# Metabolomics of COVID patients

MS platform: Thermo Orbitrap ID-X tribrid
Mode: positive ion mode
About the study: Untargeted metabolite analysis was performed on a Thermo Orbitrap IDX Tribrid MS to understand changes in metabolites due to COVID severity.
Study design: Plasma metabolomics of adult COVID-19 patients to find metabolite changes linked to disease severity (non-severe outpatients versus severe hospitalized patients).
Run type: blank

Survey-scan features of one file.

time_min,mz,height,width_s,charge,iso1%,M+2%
12.77,316.212,1.7e5,27,-,-,-
12.77,368.339,1.5e5,24,-,-,-
12.78,313.957,2.7e5,142,-,-,-
12.79,118.964,1.2e6,4,-,-,-
12.79,427.378,4.6e5,7,1,29,-
12.79,211.133,3.0e5,3,-,-,-
12.79,209.115,2.7e5,63,-,-,-
12.79,117.982,1.4e5,42,-,-,-
12.81,159.013,2.7e5,68,-,-,-
12.82,180.136,2.3e5,15,-,-,-
12.82,469.329,2.3e5,5,-,-,-
12.82,293.173,1.9e5,14,-,-,-
12.82,299.080,1.9e5,7,-,-,-
12.83,103.007,3.8e5,11,-,-,-
12.83,280.941,1.7e5,6,-,-,-
12.84,106.964,2.0e6,7,-,-,-
12.84,235.094,2.1e5,15,-,-,-
12.85,139.075,2.2e5,13,-,-,-
12.85,319.224,1.4e5,6,-,-,-
12.86,105.040,8.5e5,97,-,-,-
12.86,425.363,2.2e5,15,-,-,-
12.87,447.346,2.9e5,8,-,-,-
12.87,211.133,2.7e5,3,-,-,-
12.87,374.254,1.8e5,17,-,-,-
12.88,340.357,4.5e5,7,-,-,-
12.88,267.033,2.8e5,156,-,-,-
12.88,121.068,1.4e5,3,-,-,-
12.89,122.975,1.1e6,61,-,-,-
12.89,179.106,1.4e5,5,-,-,-
12.89,171.064,1.4e5,18,-,-,-
12.90,136.954,2.6e6,87,-,-,-
12.91,149.012,2.4e6,12,-,-,-
12.91,205.086,1.5e5,7,-,-,-
12.92,118.964,1.3e6,8,-,-,-
12.92,209.079,5.0e5,119,-,-,-
12.93,70.981,3.0e6,16,-,-,-
12.93,106.964,1.8e6,4,-,-,-
12.94,319.225,1.4e5,12,-,-,-
12.96,149.096,1.4e5,42,-,-,-
12.96,220.935,1.4e5,123,-,-,-
